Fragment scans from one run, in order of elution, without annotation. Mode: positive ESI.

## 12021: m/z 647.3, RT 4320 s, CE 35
235.9: 31
275.2: 45
276.3: 130
293.2: 116
294.2: 151
312.0: 115
325.2: 43
337.0: 280
338.4: 118
355.9: 34
399.0: 32
410.1: 39
419.3: 32
420.2: 45
422.3: 32
428.1: 45
438.3: 151
447.2: 52
455.3: 254
456.2: 327
461.4: 38
463.0: 32
467.4: 57
486.3: 40
525.8: 38
553.8: 70
567.2: 43
584.8: 71
589.2: 63
602.5: 34
604.2: 39
611.8: 65
612.5: 257
620.6: 50
629.0: 141
630.2: 1000

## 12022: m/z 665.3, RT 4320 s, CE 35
287.0: 109
290.3: 90
294.1: 312
313.2: 178
338.2: 247
352.4: 135
359.3: 82
374.3: 93
381.2: 119
415.4: 101
427.2: 76
434.5: 137
455.7: 296
456.3: 661
474.3: 296
475.4: 82
493.2: 135
501.2: 86
504.5: 311
511.8: 129
525.6: 108
531.5: 109
552.7: 80
560.8: 146
570.8: 85
587.6: 134
588.7: 137
596.6: 99
622.8: 106
631.2: 82
635.2: 115
638.7: 231
647.8: 1000
648.6: 984
657.4: 204
665.7: 625

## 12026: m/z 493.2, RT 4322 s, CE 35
163.0: 35
301.1: 1000
319.4: 12
321.2: 12
435.3: 11
457.4: 10
475.4: 89
481.2: 14

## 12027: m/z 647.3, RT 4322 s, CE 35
186.9: 77
238.1: 37
272.2: 91
275.3: 63
293.4: 52
294.2: 125
298.0: 39
301.2: 35
328.9: 104
337.1: 105
338.1: 119
355.8: 55
383.3: 35
403.2: 39
417.4: 131
421.3: 83
437.3: 57
438.3: 115
445.2: 35
450.1: 143
455.5: 186
456.4: 148
468.3: 38
508.3: 50
512.4: 44
521.3: 39
560.3: 44
580.2: 52
584.3: 43
585.2: 39
602.1: 51
612.2: 294
621.3: 52
629.7: 476
630.3: 1000
647.7: 36

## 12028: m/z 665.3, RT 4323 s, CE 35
292.2: 89
293.1: 151
294.1: 86
310.3: 115
316.5: 88
326.8: 241
334.7: 103
365.3: 114
371.0: 94
385.1: 88
412.2: 146
420.3: 117
421.3: 178
456.0: 1000
473.2: 184
474.2: 119
480.3: 188
492.2: 206
503.2: 103
508.6: 114
514.3: 238
528.8: 82
536.3: 83
586.3: 191
588.1: 93
591.5: 91
595.9: 187
596.8: 148
611.2: 96
631.1: 367
634.0: 94
647.4: 431
648.3: 419
649.1: 82
657.4: 85
665.7: 360

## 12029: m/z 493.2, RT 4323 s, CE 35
162.9: 10
242.9: 11
251.2: 11
261.3: 33
281.3: 27
301.0: 139
302.2: 296
335.4: 13
353.2: 1000
433.2: 26
475.6: 82
476.2: 251

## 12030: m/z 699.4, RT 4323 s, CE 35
347.1: 17
365.1: 63
421.2: 26
537.3: 1000
538.3: 172

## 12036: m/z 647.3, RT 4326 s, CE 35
199.0: 12
239.0: 38
247.2: 13
257.1: 14
271.2: 18
275.2: 208
282.3: 15
293.2: 383
309.1: 19
311.1: 27
313.1: 15
337.1: 454
355.0: 35
409.2: 15
419.3: 37
421.5: 15
431.4: 23
437.2: 179
438.5: 23
441.1: 13
449.2: 138
455.1: 261
467.0: 57
473.1: 28
513.2: 12
521.1: 41
593.0: 10
597.4: 12
601.2: 12
603.4: 13
610.7: 38
611.4: 219
615.4: 18
628.5: 237
629.2: 1000
638.3: 11

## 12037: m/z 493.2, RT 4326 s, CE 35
163.0: 47
180.2: 10
253.1: 15
259.3: 13
287.2: 11
301.1: 1000
365.3: 16
380.4: 19
430.6: 18
447.4: 25
464.6: 11
475.6: 45

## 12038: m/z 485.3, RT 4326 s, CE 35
166.1: 90
170.3: 293
193.2: 240
227.0: 182
249.2: 62
265.4: 140
277.2: 383
281.9: 90
284.4: 493
297.4: 154
309.4: 83
312.6: 428
313.4: 76
314.4: 341
315.1: 68
317.2: 547
335.3: 223
341.5: 90
345.4: 62
365.1: 276
380.9: 353
383.3: 138
387.5: 153
397.4: 202
411.3: 154
416.2: 211
428.7: 61
439.3: 200
449.2: 168
453.0: 125
454.5: 338
467.1: 1000
468.3: 167
485.2: 733

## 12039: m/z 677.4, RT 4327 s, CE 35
243.3: 107
301.2: 70
344.9: 115
346.4: 229
347.1: 57
349.2: 389
355.3: 85
365.2: 76
366.2: 123
367.2: 105
431.3: 158
443.3: 106
453.1: 78
463.4: 127
485.6: 63
490.4: 58
503.5: 114
512.2: 161
515.5: 165
517.5: 125
518.8: 101
529.2: 84
549.2: 95
584.2: 72
591.4: 63
605.4: 81
612.6: 93
624.4: 84
629.5: 132
630.7: 167
641.3: 126
642.3: 163
645.4: 108
658.3: 432
659.3: 1000
660.3: 113

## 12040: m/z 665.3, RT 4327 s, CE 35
221.1: 98
276.3: 55
291.2: 49
300.3: 49
303.4: 75
337.2: 90
338.9: 76
360.8: 121
409.6: 72
410.4: 70
420.5: 168
456.2: 549
472.9: 75
474.1: 200
494.5: 51
502.3: 59
504.3: 256
515.5: 54
520.3: 192
521.6: 60
536.9: 87
548.1: 112
563.6: 103
577.5: 57
588.8: 156
606.1: 112
612.3: 124
613.0: 60
620.6: 215
621.3: 86
630.5: 160
631.3: 108
648.0: 1000
648.8: 360
656.7: 126
665.5: 231

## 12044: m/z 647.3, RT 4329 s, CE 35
197.1: 14
239.1: 43
275.3: 137
293.2: 408
308.9: 32
311.1: 35
331.7: 15
337.1: 433
341.2: 14
349.4: 18
365.2: 14
391.2: 14
393.4: 23
411.4: 37
419.3: 69
431.4: 24
435.2: 13
436.5: 33
437.2: 105
449.2: 103
454.7: 38
455.3: 299
457.2: 14
467.2: 70
484.4: 12
521.2: 27
551.3: 21
573.4: 20
579.1: 25
591.3: 23
601.4: 30
611.2: 193
624.7: 30
628.4: 290
629.2: 1000
637.8: 39

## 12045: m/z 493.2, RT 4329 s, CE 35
163.1: 40
267.2: 11
273.2: 13
301.1: 1000
305.4: 26
321.2: 19
381.0: 13
419.4: 15
446.8: 22
461.2: 31
474.2: 13
475.3: 74

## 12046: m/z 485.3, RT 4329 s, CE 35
159.3: 33
173.1: 30
202.7: 50
204.2: 56
223.2: 54
225.3: 82
227.1: 45
266.2: 79
267.2: 89
284.7: 114
287.2: 90
295.6: 59
297.0: 124
303.3: 47
313.3: 74
335.1: 51
344.2: 62
349.1: 83
350.2: 36
351.3: 247
376.1: 53
398.7: 82
409.3: 224
411.1: 42
413.4: 42
415.3: 56
423.5: 57
435.3: 110
438.0: 71
449.7: 152
454.0: 31
457.3: 136
467.1: 1000
468.0: 175
468.8: 33
470.6: 155

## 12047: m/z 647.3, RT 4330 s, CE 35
219.1: 19
251.2: 20
257.6: 26
267.3: 25
275.2: 43
276.3: 48
293.2: 64
294.2: 55
337.1: 222
338.1: 167
356.2: 38
384.1: 33
393.1: 20
394.1: 25
420.4: 89
421.6: 25
437.4: 66
438.2: 123
449.8: 33
455.5: 41
456.4: 277
474.5: 45
502.1: 41
535.7: 51
547.8: 25
551.0: 57
557.5: 92
560.4: 61
589.1: 35
602.4: 89
612.3: 129
622.3: 32
629.4: 483
630.3: 1000
631.2: 28
647.7: 25

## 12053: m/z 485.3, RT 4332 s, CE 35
162.1: 90
174.9: 146
179.3: 174
195.0: 156
203.3: 268
209.1: 137
237.3: 226
251.1: 259
261.2: 226
283.0: 272
295.1: 146
308.5: 283
316.2: 347
324.4: 305
365.3: 126
379.4: 174
395.1: 109
400.4: 286
411.3: 368
427.1: 313
429.0: 212
436.4: 184
441.0: 241
443.2: 166
445.4: 240
449.4: 240
450.5: 109
452.8: 99
454.0: 294
455.4: 530
457.3: 119
467.4: 1000
468.7: 478
473.2: 240

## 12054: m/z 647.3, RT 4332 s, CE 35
239.3: 35
257.1: 26
261.0: 21
275.3: 191
291.2: 27
293.1: 349
327.2: 26
337.2: 396
346.9: 33
377.4: 17
401.1: 32
409.4: 22
419.3: 107
421.4: 52
431.5: 25
437.1: 181
449.2: 164
454.1: 33
455.2: 512
457.0: 51
467.4: 63
521.3: 40
527.0: 23
547.1: 18
548.5: 28
551.5: 24
575.7: 28
601.2: 40
611.2: 298
612.4: 43
627.6: 24
628.7: 248
629.3: 1000
632.4: 25
637.2: 18
637.9: 22

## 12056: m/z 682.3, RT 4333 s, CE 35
262.1: 86
267.0: 128
274.2: 84
277.2: 72
294.3: 61
308.2: 74
353.1: 87
371.1: 60
438.4: 90
455.2: 506
472.0: 70
473.0: 836
489.9: 155
508.4: 65
519.6: 69
525.3: 146
538.2: 99
550.5: 63
574.2: 62
576.8: 116
581.3: 68
597.0: 57
601.7: 82
607.5: 59
610.5: 55
611.6: 62
623.7: 69
629.4: 171
636.3: 120
645.4: 202
646.5: 168
647.3: 83
663.4: 475
664.3: 645
665.0: 1000
672.5: 124

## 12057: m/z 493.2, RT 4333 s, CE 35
163.0: 43
198.0: 12
200.0: 28
219.4: 13
224.0: 11
243.3: 12
261.2: 16
287.2: 19
299.5: 11
301.1: 374
302.2: 1000
308.2: 11
311.1: 18
320.0: 15
328.4: 13
335.3: 27
353.3: 919
356.4: 12
375.4: 10
378.1: 27
396.0: 25
408.7: 12
409.3: 10
415.1: 23
426.1: 14
429.5: 13
432.7: 23
433.3: 20
434.4: 26
447.2: 43
448.2: 13
454.0: 14
463.1: 14
475.6: 109
476.4: 242
477.2: 17

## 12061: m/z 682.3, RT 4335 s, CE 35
222.1: 60
256.0: 40
270.5: 59
290.1: 56
291.4: 100
308.3: 43
380.8: 69
385.8: 71
391.3: 51
419.3: 54
437.7: 66
446.3: 112
451.1: 51
455.2: 164
473.1: 549
490.5: 54
492.2: 78
509.0: 124
529.4: 57
531.5: 54
535.3: 131
545.1: 48
545.8: 71
549.5: 48
593.2: 44
595.2: 51
599.4: 42
621.9: 112
629.4: 39
641.8: 49
645.4: 43
646.8: 292
649.4: 135
663.6: 341
664.7: 1000
665.4: 181

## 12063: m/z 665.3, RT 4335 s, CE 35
196.9: 140
242.9: 75
255.2: 84
294.3: 261
295.4: 181
307.3: 76
337.2: 119
355.5: 76
373.5: 387
387.3: 114
401.2: 110
411.1: 114
424.2: 80
438.9: 242
455.2: 115
456.3: 121
460.8: 244
463.5: 76
464.9: 80
477.5: 244
482.6: 97
494.7: 115
498.4: 80
523.3: 89
554.5: 76
571.0: 213
586.3: 149
587.6: 99
589.4: 142
607.4: 176
608.1: 201
621.5: 233
630.9: 119
648.5: 123
649.4: 1000
650.2: 106

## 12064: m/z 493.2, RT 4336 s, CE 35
163.1: 81
190.9: 18
227.2: 22
236.4: 22
251.4: 15
261.3: 22
268.0: 15
278.2: 51
279.2: 13
301.2: 402
302.2: 756
308.4: 31
319.3: 19
322.3: 19
324.3: 13
329.1: 21
332.1: 23
337.4: 24
345.2: 41
353.4: 1000
364.2: 15
378.1: 46
398.6: 18
400.5: 30
405.2: 25
415.1: 80
430.4: 28
433.1: 63
445.4: 13
447.4: 18
448.3: 59
451.1: 13
458.1: 12
475.4: 131
476.2: 162
476.8: 33

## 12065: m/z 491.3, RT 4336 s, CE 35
160.6: 83
213.5: 23
220.9: 31
240.3: 44
248.2: 115
255.1: 95
269.1: 43
283.2: 23
285.4: 41
294.3: 120
308.2: 107
312.9: 90
314.9: 130
323.2: 70
327.0: 25
329.1: 70
347.3: 36
355.5: 31
361.3: 70
363.4: 98
364.4: 49
393.4: 201
403.2: 97
404.3: 25
433.3: 108
455.3: 59
466.4: 175
470.5: 33
473.3: 1000
474.3: 170

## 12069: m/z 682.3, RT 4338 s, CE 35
261.2: 27
264.3: 23
271.2: 25
276.3: 25
287.3: 37
313.2: 25
335.2: 23
336.1: 25
351.1: 29
353.4: 39
362.4: 23
371.1: 40
376.0: 36
419.1: 23
428.8: 69
433.4: 37
436.6: 43
449.4: 32
455.0: 165
455.7: 31
471.4: 26
472.1: 94
473.1: 372
502.4: 36
528.5: 37
551.4: 53
553.0: 63
586.4: 81
622.3: 68
623.5: 30
629.2: 103
646.8: 59
663.4: 249
664.7: 1000
665.3: 44
666.2: 26

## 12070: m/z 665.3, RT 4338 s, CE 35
217.1: 265
294.1: 230
349.4: 104
380.3: 141
387.2: 168
388.4: 141
406.3: 129
425.4: 214
426.4: 108
431.3: 216
449.2: 224
455.4: 267
456.3: 91
457.2: 384
466.9: 112
473.7: 237
475.0: 423
481.1: 294
486.9: 121
494.6: 139
495.8: 99
502.4: 141
517.3: 396
519.5: 146
526.3: 87
534.0: 146
535.6: 125
543.4: 123
562.9: 269
571.6: 221
606.7: 205
621.9: 110
630.5: 270
631.6: 181
648.8: 596
649.5: 1000

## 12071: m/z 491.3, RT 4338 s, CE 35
163.1: 22
197.6: 91
214.2: 55
255.2: 38
260.1: 64
265.0: 37
269.0: 33
279.9: 39
281.3: 69
288.2: 111
299.0: 72
303.3: 62
314.4: 77
317.4: 164
321.3: 78
328.0: 56
333.1: 30
354.1: 68
373.2: 81
375.3: 45
387.5: 31
393.4: 135
400.2: 23
401.4: 31
405.2: 35
407.4: 78
411.3: 43
412.3: 54
430.4: 180
445.3: 110
463.5: 33
464.7: 20
473.4: 1000
474.5: 41
475.6: 26
481.6: 67

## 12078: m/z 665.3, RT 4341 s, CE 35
275.3: 17
293.3: 97
311.3: 12
337.2: 12
403.3: 11
409.3: 20
419.4: 72
437.2: 153
455.2: 1000
455.8: 19
473.0: 501
608.4: 18
628.3: 22
629.2: 51
646.5: 41
647.1: 188
648.2: 24
656.2: 10

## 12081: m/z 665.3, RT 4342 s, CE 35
216.1: 77
256.9: 59
294.2: 142
341.4: 38
349.1: 47
353.9: 78
358.1: 53
370.4: 71
371.4: 62
377.3: 38
398.3: 74
399.3: 62
411.5: 56
415.1: 71
446.7: 105
449.4: 186
457.4: 47
475.2: 59
483.4: 77
493.4: 53
502.3: 80
508.6: 109
571.6: 269
577.3: 92
578.5: 106
586.1: 137
607.6: 74
613.4: 89
621.4: 117
626.3: 112
632.5: 59
639.7: 51
644.9: 86
649.3: 1000
650.3: 131
659.1: 244

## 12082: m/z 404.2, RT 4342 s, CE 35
118.8: 14
125.9: 12
130.0: 12
136.1: 11
175.3: 11
212.1: 12
244.3: 10
255.1: 18
266.9: 57
285.0: 25
292.2: 11
294.1: 19
303.9: 10
305.2: 38
328.2: 22
337.1: 109
341.3: 46
355.2: 260
358.2: 38
359.1: 18
360.3: 14
367.3: 11
369.1: 48
373.2: 25
374.3: 23
380.8: 14
384.3: 16
386.5: 225
387.2: 1000

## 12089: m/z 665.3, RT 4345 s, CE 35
275.3: 19
293.3: 113
313.1: 13
409.3: 21
419.3: 66
429.2: 16
437.3: 190
455.2: 1000
473.0: 619
566.2: 10
608.2: 10
629.2: 60
647.1: 318

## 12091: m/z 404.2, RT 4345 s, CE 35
266.9: 17
289.1: 14
303.4: 14
325.3: 10
326.1: 11
337.2: 46
355.1: 65
358.1: 30
363.4: 11
369.1: 30
386.5: 198
387.1: 1000

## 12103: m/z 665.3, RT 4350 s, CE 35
293.3: 75
315.1: 15
419.2: 72
437.4: 170
455.2: 1000
473.1: 400
586.4: 21
587.5: 19
599.9: 10
628.2: 27
629.2: 52
646.3: 100
647.2: 181

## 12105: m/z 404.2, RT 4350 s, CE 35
267.0: 12
280.9: 15
355.3: 21
369.0: 13
387.0: 1000

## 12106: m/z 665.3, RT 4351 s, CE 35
199.0: 102
206.2: 192
227.5: 164
273.5: 60
276.9: 60
284.4: 95
286.2: 230
291.4: 123
294.1: 74
298.2: 263
298.9: 102
315.3: 81
332.0: 305
372.3: 148
374.2: 192
402.9: 172
418.7: 54
424.3: 123
442.0: 67
456.3: 540
468.3: 186
472.2: 96
473.2: 169
480.5: 144
486.3: 269
501.1: 238
509.6: 151
525.3: 186
535.4: 67
537.7: 206
605.0: 219
647.8: 1000
648.8: 740
649.4: 385
665.2: 356

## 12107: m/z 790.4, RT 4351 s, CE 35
300.4: 103
309.0: 120
341.2: 129
366.2: 129
387.1: 190
403.8: 443
464.3: 307
481.3: 129
498.2: 129
512.4: 179
521.4: 585
536.2: 268
577.5: 130
592.1: 734
596.9: 304
598.3: 198
599.3: 146
602.3: 421
624.2: 158
627.2: 211
641.9: 151
655.2: 250
670.8: 244
671.6: 265
674.1: 134
726.7: 152
729.3: 162
734.1: 245
746.4: 189
755.4: 126
757.5: 268
758.6: 107
771.1: 328
772.0: 1000
773.0: 366
773.6: 166

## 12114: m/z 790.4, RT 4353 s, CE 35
266.9: 194
269.2: 194
317.3: 211
364.3: 268
387.1: 368
404.0: 792
436.3: 152
445.3: 252
470.4: 168
487.1: 460
492.3: 270
545.6: 185
555.1: 137
579.3: 132
580.3: 137
587.0: 300
588.2: 130
598.5: 150
607.7: 158
609.6: 114
614.8: 198
621.4: 110
622.3: 131
627.3: 173
634.5: 232
638.0: 375
664.0: 179
676.7: 131
716.0: 142
722.5: 174
726.3: 147
754.4: 442
758.4: 324
768.2: 120
771.3: 649
772.1: 1000

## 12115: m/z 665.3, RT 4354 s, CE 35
277.1: 102
278.4: 206
293.0: 129
294.5: 76
300.4: 56
329.3: 70
336.5: 78
353.3: 60
382.0: 63
392.3: 78
413.6: 52
434.2: 52
438.0: 77
456.2: 300
473.0: 84
474.2: 341
480.2: 84
482.2: 70
494.6: 109
496.3: 99
503.2: 139
519.2: 110
525.5: 108
537.3: 62
538.1: 52
549.3: 134
587.2: 156
588.5: 111
604.3: 180
620.6: 66
629.9: 100
638.2: 149
647.5: 346
648.2: 1000
648.9: 256
665.6: 130

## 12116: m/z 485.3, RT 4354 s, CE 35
179.7: 178
182.9: 293
189.1: 141
221.0: 141
243.9: 344
255.1: 288
256.7: 235
261.2: 124
295.4: 288
297.1: 167
299.1: 288
309.5: 226
313.3: 90
321.0: 234
322.7: 253
331.2: 216
351.4: 124
352.9: 167
369.0: 412
381.3: 534
386.3: 107
387.1: 82
393.5: 380
415.1: 193
421.4: 448
425.2: 644
439.6: 158
449.4: 260
455.2: 209
467.4: 1000
468.5: 922
471.4: 115
485.7: 158

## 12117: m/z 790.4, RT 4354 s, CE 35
252.5: 231
299.1: 179
317.1: 191
337.2: 273
342.3: 333
345.4: 409
403.7: 267
416.2: 438
428.6: 231
447.4: 243
451.1: 119
459.3: 406
462.2: 130
486.3: 190
500.4: 431
511.4: 121
512.4: 190
518.6: 231
557.3: 704
598.3: 232
611.1: 447
619.1: 549
624.3: 509
637.6: 171
653.4: 201
657.4: 428
682.6: 150
693.1: 263
706.2: 171
728.8: 213
731.8: 181
747.4: 427
758.9: 118
773.1: 1000
773.8: 184
774.7: 181

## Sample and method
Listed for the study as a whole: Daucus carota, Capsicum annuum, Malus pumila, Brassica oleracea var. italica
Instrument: LTQ-FT (Thermo Fisher Scientific)
Run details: organism: Solanum melongena; isolate: KDRI2022_SE62_KP006; tissue: fruit
Title: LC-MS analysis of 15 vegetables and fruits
